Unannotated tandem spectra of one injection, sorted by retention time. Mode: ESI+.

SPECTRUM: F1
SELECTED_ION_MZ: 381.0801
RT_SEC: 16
MZ | INTENSITY
:-: | :-:
118.086 | 6
140.068 | 3
158.927 | 2
162.076 | 2
197.069 | 2
203.049 | 10
204.056 | 4
205.063 | 2
209.031 | 2
222.999 | 4
242.072 | 2
243.049 | 2
245.088 | 2
265.117 | 3
291.077 | 2
296.074 | 4
297.149 | 2
298.046 | 2
362.138 | 2
363.113 | 2
364.163 | 2
379.124 | 2
379.177 | 2
381.080 | 100

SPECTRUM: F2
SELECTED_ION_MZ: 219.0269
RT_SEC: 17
MZ | INTENSITY
:-: | :-:
76.038 | 10
85.027 | 100
85.050 | 13
88.019 | 9
90.056 | 11
101.077 | 12
127.041 | 10
128.070 | 15
132.099 | 12
140.075 | 11
144.104 | 10
147.108 | 8
154.050 | 8
159.066 | 29
169.061 | 9
172.094 | 17
174.115 | 8
187.074 | 41
200.085 | 13
200.127 | 19
201.055 | 9
201.085 | 10
202.070 | 13
202.147 | 14
203.071 | 8
209.098 | 15

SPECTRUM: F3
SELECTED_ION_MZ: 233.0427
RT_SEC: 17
MZ | INTENSITY
:-: | :-:
87.025 | 15
90.056 | 26
97.029 | 16
102.048 | 9
112.038 | 8
115.040 | 17
118.085 | 43
122.025 | 14
122.048 | 7
125.069 | 9
127.040 | 7
142.036 | 14
143.057 | 18
144.074 | 17
156.055 | 14
161.066 | 17
168.065 | 10
170.085 | 17
170.117 | 12
174.073 | 11
188.092 | 55
190.965 | 14
206.099 | 31
214.100 | 19
216.028 | 18
216.086 | 82
216.122 | 21
217.099 | 12
220.093 | 17
233.044 | 100

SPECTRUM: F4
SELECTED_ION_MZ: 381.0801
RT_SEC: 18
MZ | INTENSITY
:-: | :-:
84.044 | 4
115.090 | 4
127.031 | 4
136.043 | 4
136.062 | 10
137.050 | 13
152.045 | 4
158.051 | 5
162.078 | 11
167.053 | 4
171.088 | 4
175.120 | 4
184.072 | 3
186.023 | 5
186.087 | 4
192.069 | 6
193.071 | 5
203.050 | 14
204.120 | 4
206.035 | 4
206.113 | 6
217.070 | 12
234.093 | 9
248.115 | 4
252.068 | 7
252.107 | 7
270.063 | 6
274.105 | 8
289.136 | 4
290.089 | 4
297.147 | 7
345.123 | 7
349.173 | 4
379.118 | 16
379.164 | 13
381.079 | 100

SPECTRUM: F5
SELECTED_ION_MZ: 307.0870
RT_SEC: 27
MZ | INTENSITY
:-: | :-:
79.022 | 14
83.962 | 11
84.044 | 44
112.006 | 13
112.021 | 11
130.050 | 69
135.059 | 14
142.036 | 16
144.067 | 16
145.053 | 29
153.045 | 12
157.060 | 16
160.065 | 19
163.090 | 12
166.090 | 18
177.034 | 31
179.049 | 24
186.019 | 13
188.981 | 12
226.101 | 17
227.100 | 13
232.100 | 14
235.018 | 18
238.071 | 13
245.052 | 13
246.052 | 13
255.061 | 14
273.106 | 25
274.044 | 20
274.099 | 16
290.121 | 13
291.025 | 12
291.119 | 36
292.107 | 27
299.067 | 15
305.136 | 100

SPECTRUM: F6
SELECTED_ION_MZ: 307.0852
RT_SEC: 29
MZ | INTENSITY
:-: | :-:
76.041 | 18
84.046 | 59
97.027 | 21
127.039 | 29
130.051 | 100
131.051 | 12
131.995 | 13
132.078 | 14
132.108 | 14
133.044 | 12
137.124 | 14
144.070 | 13
145.050 | 68
156.063 | 13
159.061 | 12
162.020 | 19
170.028 | 12
177.036 | 48
179.030 | 14
207.008 | 13
208.020 | 14
224.051 | 12
231.042 | 31
235.019 | 14
238.069 | 15
239.112 | 17
257.080 | 21
262.067 | 16
273.105 | 23
274.093 | 14
291.119 | 16
292.103 | 13
298.704 | 15
305.070 | 20
305.127 | 22
307.083 | 32

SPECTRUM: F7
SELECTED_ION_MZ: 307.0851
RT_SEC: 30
MZ | INTENSITY
:-: | :-:
76.041 | 16
83.048 | 10
84.043 | 60
121.991 | 12
130.049 | 100
145.048 | 40
145.096 | 11
147.040 | 10
153.066 | 13
166.081 | 9
174.997 | 9
177.035 | 20
177.097 | 9
179.078 | 9
185.030 | 12
215.096 | 9
223.098 | 12
225.122 | 9
231.043 | 18
233.050 | 15
234.065 | 13
235.020 | 16
245.012 | 9
245.059 | 15
259.057 | 17
264.125 | 11
267.054 | 22
270.051 | 9
273.109 | 14
273.149 | 11
274.064 | 9
275.104 | 9
282.997 | 9
291.111 | 17
291.136 | 9
307.084 | 27

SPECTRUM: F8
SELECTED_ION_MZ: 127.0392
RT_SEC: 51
MZ | INTENSITY
:-: | :-:
81.032 | 13
93.022 | 7
102.967 | 6
102.987 | 12
109.031 | 10
112.983 | 7
127.037 | 100

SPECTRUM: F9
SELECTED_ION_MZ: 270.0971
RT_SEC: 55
MZ | INTENSITY
:-: | :-:
99.035 | 12
101.019 | 9
108.082 | 11
113.022 | 10
119.070 | 11
120.084 | 12
121.083 | 10
127.039 | 33
128.041 | 12
128.070 | 12
135.043 | 14
137.026 | 13
137.047 | 100
148.074 | 9
164.051 | 12
164.071 | 12
174.092 | 10
186.022 | 13
186.105 | 11
192.107 | 11
193.032 | 10
195.015 | 17
211.078 | 18
215.071 | 14
218.030 | 13
223.046 | 11
225.103 | 14
225.125 | 12
234.084 | 24
237.088 | 24
245.032 | 11
246.012 | 27
252.085 | 49
254.094 | 19
259.041 | 12
270.095 | 47

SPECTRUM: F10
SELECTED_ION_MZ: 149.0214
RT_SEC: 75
MZ | INTENSITY
:-: | :-:
88.014 | 13
102.055 | 14
103.024 | 13
108.042 | 5
128.023 | 12
130.048 | 23
132.107 | 9
133.051 | 12
142.990 | 15
149.019 | 100

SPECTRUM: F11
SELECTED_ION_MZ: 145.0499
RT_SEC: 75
MZ | INTENSITY
:-: | :-:
84.958 | 8
99.044 | 25
110.010 | 5
113.029 | 6
116.973 | 10
118.977 | 11
121.965 | 11
122.016 | 10
123.024 | 12
127.008 | 15
127.041 | 12
145.048 | 100

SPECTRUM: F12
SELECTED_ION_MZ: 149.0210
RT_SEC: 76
MZ | INTENSITY
:-: | :-:
87.044 | 11
88.073 | 9
112.081 | 19
122.037 | 18
127.041 | 20
130.093 | 27
131.000 | 13
146.024 | 17
146.045 | 15
149.019 | 100

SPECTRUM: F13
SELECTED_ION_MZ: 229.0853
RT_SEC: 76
MZ | INTENSITY
:-: | :-:
123.067 | 16
130.075 | 9
130.991 | 10
143.962 | 6
147.038 | 11
155.004 | 5
159.961 | 7
173.092 | 5
184.060 | 9
187.041 | 9
194.081 | 7
201.010 | 15
201.048 | 5
201.081 | 14
202.016 | 6
207.026 | 6
209.052 | 10
211.082 | 8
213.055 | 10
214.063 | 10
216.112 | 5
229.087 | 100

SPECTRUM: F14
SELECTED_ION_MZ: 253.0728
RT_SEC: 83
MZ | INTENSITY
:-: | :-:
81.035 | 3
117.057 | 3
126.052 | 3
127.039 | 100
128.043 | 3
132.077 | 2
148.086 | 3
148.113 | 5
164.985 | 2
174.054 | 4
175.122 | 4
182.991 | 9
183.995 | 3
191.019 | 3
195.109 | 3
201.007 | 13
206.084 | 2
209.024 | 3
210.102 | 2
219.014 | 9
229.008 | 2
234.096 | 3
235.065 | 2
236.065 | 4
236.136 | 3
247.011 | 7
249.021 | 2

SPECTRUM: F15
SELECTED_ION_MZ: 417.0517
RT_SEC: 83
MZ | INTENSITY
:-: | :-:
97.028 | 11
106.060 | 8
134.064 | 10
136.061 | 9
144.011 | 8
144.948 | 9
148.113 | 33
164.986 | 58
168.067 | 10
175.124 | 20
182.997 | 100
195.033 | 9
201.008 | 85
202.011 | 16
216.971 | 8
219.016 | 46
219.110 | 8
231.045 | 11
270.099 | 8
271.156 | 9
290.066 | 8
291.019 | 23
297.197 | 13
301.163 | 9
308.936 | 9
309.033 | 93
315.135 | 10
327.042 | 56
331.928 | 9
345.147 | 18
353.184 | 11
363.159 | 14
377.161 | 10
381.163 | 22
397.166 | 12
399.173 | 22

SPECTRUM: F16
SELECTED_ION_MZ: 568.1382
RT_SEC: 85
MZ | INTENSITY
:-: | :-:
131.997 | 7
134.095 | 7
136.040 | 9
140.011 | 9
156.036 | 8
170.011 | 7
171.991 | 11
177.034 | 53
192.048 | 7
193.066 | 8
197.039 | 7
200.996 | 7
211.102 | 7
215.044 | 7
218.090 | 7
229.112 | 7
231.043 | 33
235.021 | 20
243.046 | 29
245.058 | 19
296.102 | 7
306.078 | 21
309.027 | 9
318.058 | 9
332.016 | 7
392.064 | 10
404.712 | 8
421.083 | 8
475.104 | 12
526.513 | 8
547.222 | 15
550.127 | 100
551.128 | 27
552.116 | 15
566.175 | 15
568.135 | 20

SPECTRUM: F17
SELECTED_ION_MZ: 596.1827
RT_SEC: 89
MZ | INTENSITY
:-: | :-:
127.039 | 39
132.056 | 6
140.028 | 9
142.038 | 8
164.033 | 5
167.037 | 9
170.044 | 6
176.071 | 7
179.050 | 9
186.025 | 7
194.086 | 7
207.065 | 9
208.059 | 17
238.074 | 16
241.075 | 8
243.080 | 6
246.064 | 11
253.073 | 9
256.078 | 10
257.083 | 5
271.085 | 79
274.090 | 9
279.076 | 6
291.061 | 7
295.075 | 8
305.088 | 12
354.067 | 6
356.141 | 6
359.091 | 8
433.133 | 10
452.152 | 6
486.585 | 6
512.146 | 15
525.076 | 8
578.163 | 26
596.178 | 100

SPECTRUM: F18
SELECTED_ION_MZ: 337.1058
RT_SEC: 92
MZ | INTENSITY
:-: | :-:
105.095 | 10
112.989 | 10
131.001 | 9
136.060 | 15
137.043 | 16
149.014 | 9
161.062 | 10
164.986 | 8
166.081 | 8
170.080 | 15
186.004 | 7
188.026 | 7
188.072 | 12
195.981 | 14
217.153 | 15
231.111 | 9
233.090 | 15
237.074 | 10
243.834 | 9
254.176 | 12
263.003 | 8
273.138 | 8
283.044 | 7
289.050 | 13
293.045 | 12
294.149 | 9
307.038 | 9
307.723 | 16
318.095 | 15
318.126 | 14
321.023 | 10
335.099 | 12
335.126 | 7
335.150 | 9
335.264 | 10
337.110 | 100

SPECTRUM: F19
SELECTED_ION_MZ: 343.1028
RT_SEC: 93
MZ | INTENSITY
:-: | :-:
110.979 | 24
112.085 | 25
135.075 | 29
136.062 | 100
137.136 | 19
141.897 | 15
154.053 | 26
159.030 | 18
162.088 | 15
163.042 | 15
174.075 | 17
181.054 | 16
182.057 | 36
193.097 | 23
195.042 | 16
203.145 | 18
211.018 | 17
226.025 | 16
241.050 | 15
242.139 | 15
247.013 | 22
251.067 | 16
255.144 | 23
256.030 | 15
267.186 | 15
269.044 | 20
281.058 | 18
283.054 | 22
298.168 | 16
299.058 | 23
324.136 | 24
325.057 | 21
326.093 | 15
332.861 | 35
341.140 | 32
341.207 | 33

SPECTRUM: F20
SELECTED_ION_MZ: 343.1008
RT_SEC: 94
MZ | INTENSITY
:-: | :-:
81.033 | 6
115.038 | 5
122.090 | 6
130.088 | 4
131.004 | 7
134.050 | 6
136.059 | 38
137.046 | 5
153.039 | 13
155.070 | 6
177.004 | 7
177.094 | 9
180.047 | 5
181.047 | 30
189.018 | 6
199.057 | 13
200.090 | 7
206.982 | 6
238.070 | 4
239.241 | 6
249.100 | 6
259.059 | 4
271.160 | 8
279.139 | 5
290.086 | 5
298.889 | 4
307.159 | 8
324.151 | 4
326.092 | 7
336.114 | 6
340.964 | 6
341.095 | 7
341.207 | 9
341.238 | 5
341.316 | 4
343.099 | 100

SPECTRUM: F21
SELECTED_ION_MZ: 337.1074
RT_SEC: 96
MZ | INTENSITY
:-: | :-:
124.040 | 7
127.045 | 16
151.013 | 14
153.055 | 7
155.037 | 5
158.084 | 6
167.996 | 5
170.092 | 8
186.011 | 6
191.083 | 11
192.101 | 8
192.840 | 8
194.062 | 10
206.087 | 7
222.961 | 8
225.047 | 8
229.091 | 6
245.018 | 6
245.057 | 9
263.045 | 8
263.927 | 5
271.069 | 5
277.195 | 8
279.057 | 9
290.023 | 10
291.069 | 7
298.084 | 8
307.124 | 11
308.107 | 5
308.259 | 9
318.120 | 6
320.149 | 11
320.653 | 8
335.085 | 9
335.119 | 7
337.106 | 100

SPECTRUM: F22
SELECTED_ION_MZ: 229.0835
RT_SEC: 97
MZ | INTENSITY
:-: | :-:
84.080 | 2
98.975 | 4
100.993 | 5
112.025 | 5
112.973 | 6
123.120 | 5
146.051 | 7
148.040 | 7
155.092 | 5
159.960 | 6
168.075 | 5
175.037 | 19
183.002 | 4
184.005 | 4
185.058 | 3
186.100 | 6
186.957 | 3
188.043 | 7
193.007 | 5
196.068 | 5
201.017 | 4
209.068 | 10
210.083 | 5
211.094 | 4
219.025 | 4
229.084 | 100

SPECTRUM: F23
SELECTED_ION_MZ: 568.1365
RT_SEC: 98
MZ | INTENSITY
:-: | :-:
108.043 | 6
130.053 | 6
136.037 | 9
140.015 | 16
156.068 | 5
169.998 | 6
170.029 | 8
177.032 | 42
178.037 | 6
185.044 | 11
205.105 | 7
215.049 | 5
231.043 | 17
235.026 | 9
243.043 | 6
245.037 | 6
258.326 | 6
276.022 | 5
287.148 | 5
289.043 | 5
298.033 | 6
301.116 | 6
306.074 | 9
308.071 | 5
367.180 | 5
421.037 | 6
421.085 | 19
461.093 | 7
475.095 | 6
487.651 | 5
506.261 | 8
550.058 | 7
550.126 | 100
551.081 | 6
551.133 | 14
552.125 | 12

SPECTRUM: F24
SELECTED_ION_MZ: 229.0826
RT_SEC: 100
MZ | INTENSITY
:-: | :-:
105.039 | 6
114.967 | 10
142.070 | 12
150.092 | 11
159.030 | 6
160.998 | 20
168.066 | 9
168.086 | 8
170.966 | 11
175.041 | 12
181.128 | 7
186.951 | 9
199.034 | 6
204.969 | 12
211.036 | 10
219.021 | 15
220.066 | 12
229.083 | 100

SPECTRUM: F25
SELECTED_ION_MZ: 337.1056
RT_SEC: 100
MZ | INTENSITY
:-: | :-:
97.100 | 5
120.045 | 18
126.058 | 10
128.064 | 9
133.030 | 6
140.972 | 7
143.001 | 6
164.089 | 7
171.991 | 12
172.077 | 6
180.096 | 6
188.038 | 8
198.104 | 6
212.964 | 8
215.080 | 5
218.976 | 4
232.060 | 7
235.104 | 8
240.119 | 9
241.101 | 8
242.073 | 9
246.137 | 7
252.019 | 6
257.092 | 10
263.134 | 12
265.054 | 11
269.973 | 8
277.099 | 9
299.080 | 7
299.103 | 6
317.070 | 13
320.122 | 9
335.096 | 7
335.124 | 8
335.224 | 6
337.107 | 100

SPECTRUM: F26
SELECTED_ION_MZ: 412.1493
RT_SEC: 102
MZ | INTENSITY
:-: | :-:
101.007 | 5
101.022 | 9
109.030 | 5
111.116 | 6
136.031 | 6
136.062 | 100
137.065 | 19
146.062 | 7
153.062 | 11
155.054 | 6
175.095 | 9
182.067 | 5
226.075 | 9
227.041 | 6
227.088 | 11
231.116 | 12
250.037 | 7
250.090 | 8
263.235 | 7
282.094 | 8
308.083 | 7
316.161 | 7
318.726 | 10
326.101 | 6
340.135 | 7
343.240 | 6
346.150 | 8
349.099 | 5
353.093 | 6
354.100 | 9
364.693 | 7
389.066 | 5
392.147 | 6
394.146 | 5
404.093 | 6
412.147 | 87

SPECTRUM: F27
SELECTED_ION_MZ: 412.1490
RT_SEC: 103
MZ | INTENSITY
:-: | :-:
110.069 | 6
117.056 | 6
119.036 | 7
135.020 | 5
136.062 | 100
142.084 | 4
146.061 | 5
158.081 | 7
160.071 | 7
181.030 | 6
182.063 | 6
192.055 | 5
199.983 | 8
210.086 | 5
216.085 | 6
228.984 | 7
231.052 | 5
232.080 | 8
245.058 | 6
248.057 | 6
250.067 | 12
250.089 | 12
251.134 | 6
266.117 | 5
278.072 | 5
285.075 | 4
295.957 | 6
301.982 | 7
317.076 | 5
363.102 | 7
380.184 | 8
386.104 | 9
388.438 | 6
409.171 | 7
410.151 | 5
412.145 | 72

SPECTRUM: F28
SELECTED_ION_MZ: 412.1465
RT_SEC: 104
MZ | INTENSITY
:-: | :-:
97.026 | 3
135.826 | 9
136.061 | 100
137.066 | 3
171.032 | 6
182.078 | 3
188.074 | 3
199.090 | 3
206.075 | 3
220.061 | 3
224.992 | 4
232.009 | 4
232.041 | 4
232.067 | 3
232.085 | 4
250.099 | 5
260.129 | 3
261.074 | 4
261.098 | 3
264.084 | 3
272.120 | 3
284.076 | 3
285.050 | 4
296.004 | 7
308.121 | 3
318.057 | 4
318.949 | 6
321.009 | 3
324.104 | 4
327.017 | 5
329.105 | 4
352.147 | 3
394.216 | 4
410.097 | 4
410.166 | 4
412.148 | 67

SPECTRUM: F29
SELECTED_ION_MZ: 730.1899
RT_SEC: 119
MZ | INTENSITY
:-: | :-:
140.013 | 13
162.055 | 18
170.027 | 17
177.031 | 17
193.056 | 16
208.063 | 24
211.069 | 13
215.044 | 16
231.044 | 17
235.107 | 13
238.071 | 40
241.084 | 11
243.045 | 15
245.059 | 44
250.051 | 13
274.088 | 26
309.984 | 12
318.074 | 15
421.032 | 12
421.084 | 36
468.122 | 16
594.237 | 13
601.119 | 12
602.501 | 12
628.100 | 15
628.144 | 31
630.133 | 12
678.157 | 16
694.176 | 22
712.076 | 12
712.188 | 78
713.189 | 26
714.185 | 16
724.318 | 12
728.289 | 13
730.193 | 100

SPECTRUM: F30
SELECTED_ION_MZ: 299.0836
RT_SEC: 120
MZ | INTENSITY
:-: | :-:
97.027 | 8
114.052 | 11
119.032 | 15
119.048 | 9
133.063 | 7
136.061 | 100
138.129 | 7
149.017 | 12
150.075 | 9
153.015 | 10
154.086 | 7
158.923 | 10
174.995 | 10
177.008 | 6
190.076 | 7
195.001 | 7
210.175 | 7
215.035 | 11
217.748 | 6
222.991 | 6
226.064 | 11
228.060 | 8
231.102 | 5
232.107 | 8
236.049 | 8
268.100 | 9
282.141 | 12
284.245 | 6
292.113 | 8
297.146 | 20
297.213 | 5
299.082 | 21

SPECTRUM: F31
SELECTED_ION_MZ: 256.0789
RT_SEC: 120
MZ | INTENSITY
:-: | :-:
108.019 | 12
112.052 | 22
113.056 | 11
130.998 | 7
134.097 | 7
136.065 | 15
137.060 | 9
145.017 | 9
146.064 | 9
148.079 | 10
164.069 | 6
173.045 | 11
176.109 | 6
178.090 | 5
182.045 | 13
190.999 | 7
192.066 | 100
193.072 | 17
195.061 | 10
201.018 | 9
207.116 | 9
229.044 | 9
233.029 | 7
236.042 | 10
240.899 | 6
241.139 | 6
245.051 | 17
254.053 | 23

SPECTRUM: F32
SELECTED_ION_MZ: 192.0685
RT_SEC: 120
MZ | INTENSITY
:-: | :-:
104.048 | 17
117.056 | 9
133.054 | 8
140.001 | 9
144.063 | 11
145.046 | 8
146.058 | 12
148.083 | 13
150.056 | 7
155.042 | 9
164.009 | 11
164.984 | 28
167.979 | 7
174.064 | 10
175.095 | 10
181.005 | 7
192.066 | 100

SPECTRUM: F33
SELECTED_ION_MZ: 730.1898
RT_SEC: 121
MZ | INTENSITY
:-: | :-:
130.051 | 11
165.061 | 12
176.076 | 10
181.047 | 14
193.061 | 15
208.057 | 16
226.073 | 14
238.076 | 41
243.041 | 10
244.046 | 13
265.099 | 10
274.089 | 23
287.032 | 12
288.066 | 10
289.048 | 12
318.017 | 10
329.098 | 10
330.016 | 10
386.118 | 10
396.088 | 17
421.078 | 17
427.955 | 12
433.097 | 12
450.123 | 26
510.125 | 11
511.098 | 11
563.964 | 12
578.626 | 15
579.626 | 10
694.158 | 12
695.167 | 20
712.110 | 18
712.186 | 100
713.175 | 33
714.168 | 21
730.189 | 85

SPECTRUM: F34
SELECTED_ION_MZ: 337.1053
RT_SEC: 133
MZ | INTENSITY
:-: | :-:
89.059 | 14
107.930 | 11
132.046 | 6
133.007 | 6
173.084 | 13
180.112 | 17
182.998 | 10
201.011 | 15
205.043 | 11
205.095 | 8
212.115 | 10
214.943 | 7
218.103 | 6
229.074 | 7
233.030 | 11
240.155 | 9
250.096 | 7
256.160 | 8
260.112 | 11
274.139 | 6
277.104 | 8
282.073 | 18
286.043 | 16
288.846 | 6
290.084 | 21
290.120 | 11
305.157 | 11
317.070 | 26
317.141 | 7
319.131 | 7
326.069 | 10
334.992 | 9
335.107 | 13
335.185 | 8
337.106 | 100

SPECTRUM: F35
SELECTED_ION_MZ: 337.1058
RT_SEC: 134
MZ | INTENSITY
:-: | :-:
114.051 | 8
120.063 | 9
149.014 | 7
151.012 | 6
166.088 | 5
185.001 | 6
188.924 | 6
189.101 | 10
195.109 | 6
233.058 | 9
243.068 | 6
246.028 | 8
264.019 | 6
267.044 | 8
269.042 | 9
272.112 | 5
277.121 | 5
277.150 | 10
290.067 | 9
301.118 | 10
302.014 | 7
309.174 | 6
313.112 | 6
315.092 | 5
317.057 | 10
318.161 | 9
319.291 | 11
326.162 | 10
337.101 | 100

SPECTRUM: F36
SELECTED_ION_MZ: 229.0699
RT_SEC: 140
MZ | INTENSITY
:-: | :-:
98.994 | 6
105.034 | 5
133.046 | 9
136.935 | 6
141.962 | 6
148.108 | 12
149.011 | 6
156.101 | 6
159.048 | 8
163.942 | 7
173.090 | 7
175.040 | 16
181.943 | 4
185.035 | 6
185.061 | 8
186.089 | 8
202.762 | 7
209.059 | 8
210.148 | 9
222.067 | 8
229.069 | 100

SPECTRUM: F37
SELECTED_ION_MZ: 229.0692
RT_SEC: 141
MZ | INTENSITY
:-: | :-:
116.071 | 7
131.070 | 7
147.048 | 7
171.947 | 6
175.038 | 6
176.985 | 7
184.076 | 8
187.037 | 12
188.075 | 5
189.049 | 6
191.029 | 10
204.967 | 5
207.013 | 9
207.053 | 8
229.071 | 100

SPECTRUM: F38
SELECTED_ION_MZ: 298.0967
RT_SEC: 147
MZ | INTENSITY
:-: | :-:
111.044 | 11
120.043 | 7
130.161 | 7
133.105 | 15
136.031 | 10
136.063 | 100
152.081 | 10
164.046 | 6
173.052 | 7
191.062 | 6
200.027 | 8
202.053 | 6
223.975 | 8
236.087 | 6
241.039 | 7
268.923 | 9
279.086 | 5
285.032 | 6
292.912 | 7
296.118 | 8

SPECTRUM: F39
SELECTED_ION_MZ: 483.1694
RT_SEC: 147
MZ | INTENSITY
:-: | :-:
85.030 | 15
127.038 | 61
141.051 | 27
145.046 | 8
159.066 | 100
160.076 | 12
171.065 | 6
179.029 | 8
201.009 | 9
207.064 | 6
214.083 | 7
236.047 | 12
258.105 | 6
262.960 | 6
264.080 | 7
267.143 | 9
270.989 | 5
271.083 | 8
274.065 | 6
279.025 | 9
282.047 | 6
297.053 | 7
316.164 | 8
322.132 | 8
326.082 | 8
330.171 | 7
346.061 | 8
360.183 | 7
368.949 | 5
371.099 | 8
399.152 | 9
403.093 | 6
420.920 | 8
464.174 | 8
468.958 | 8
481.284 | 8

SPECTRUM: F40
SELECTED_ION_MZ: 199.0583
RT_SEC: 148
MZ | INTENSITY
:-: | :-:
108.045 | 30
134.060 | 23
152.069 | 42
174.989 | 8
180.065 | 100
181.071 | 13
182.966 | 9
199.059 | 57

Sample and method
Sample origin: Mus musculus
Acquired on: maXis
Preparation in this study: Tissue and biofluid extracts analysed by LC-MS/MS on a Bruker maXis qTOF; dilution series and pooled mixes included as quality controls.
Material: liver
Treatment: saline, no Streptococcus
Study: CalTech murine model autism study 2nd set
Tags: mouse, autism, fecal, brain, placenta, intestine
